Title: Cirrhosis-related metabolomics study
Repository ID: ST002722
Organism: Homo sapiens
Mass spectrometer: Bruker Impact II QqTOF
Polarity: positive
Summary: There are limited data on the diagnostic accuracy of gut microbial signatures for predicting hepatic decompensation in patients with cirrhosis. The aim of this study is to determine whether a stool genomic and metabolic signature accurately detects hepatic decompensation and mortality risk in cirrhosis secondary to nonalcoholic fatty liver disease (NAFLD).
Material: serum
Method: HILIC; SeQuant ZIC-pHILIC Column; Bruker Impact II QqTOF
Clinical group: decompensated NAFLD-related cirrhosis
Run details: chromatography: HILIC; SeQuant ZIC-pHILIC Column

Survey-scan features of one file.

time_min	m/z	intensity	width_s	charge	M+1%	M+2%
26.92	201.0601	8.4e2	26	-	-	-
26.95	217.0370	5.7e2	10	-	-	-
26.96	175.0267	6.1e2	3	-	-	-
26.98	311.2005	1.2e3	20	-	-	-
26.98	173.9840	4.2e2	2	-	-	-
26.98	104.9925	6.2e2	6	-	-	-
26.99	81.0309	7.7e2	19	-	-	-
26.99	163.0182	7.3e2	29	-	-	-
27.01	161.0287	5.4e2	3	-	-	-
27.01	221.0865	1.1e3	54	-	-	-
27.08	219.0703	8.6e2	17	-	-	-
27.09	159.0500	1.3e3	18	-	-	-
27.10	143.0540	1.3e3	13	-	-	-
27.10	158.9959	5.1e2	6	-	-	-
27.10	175.0271	5.3e2	6	-	-	-
27.12	311.1993	1.1e3	12	-	-	-
27.13	158.9957	7.5e2	7	-	-	-
27.15	82.0261	6.8e2	14	-	-	-
27.15	329.2127	5.3e2	4	-	-	-
27.19	73.0643	5.3e2	5	-	-	-
27.21	162.0338	4.5e2	3	-	-	-
27.24	157.0169	8.1e2	28	-	-	-
27.24	219.0714	5.7e2	5	-	-	-
27.25	175.0263	6.0e2	8	-	-	-
27.26	177.0065	6.3e2	3	-	-	-
27.26	163.0183	6.3e2	6	-	-	-
27.29	161.0655	4.5e2	3	-	-	-
27.29	203.0757	1.2e3	60	-	-	-
27.29	161.0291	5.0e2	6	-	-	-
27.33	141.0394	8.5e2	29	-	-	-
27.34	73.0646	5.1e2	7	-	-	-
27.35	163.0171	4.6e2	4	-	-	-
27.39	315.2332	6.8e2	4	-	-	-
27.41	161.0652	5.4e2	7	-	-	-
27.42	246.2071	1.0e3	7	-	-	-
27.42	194.1149	4.8e2	8	-	-	-
27.45	111.1169	8.4e2	13	-	-	-
27.49	680.4808	1.6e3	60	-	-	-
27.49	91.0533	4.7e2	7	-	-	-
27.51	172.1329	9.1e2	29	-	-	-
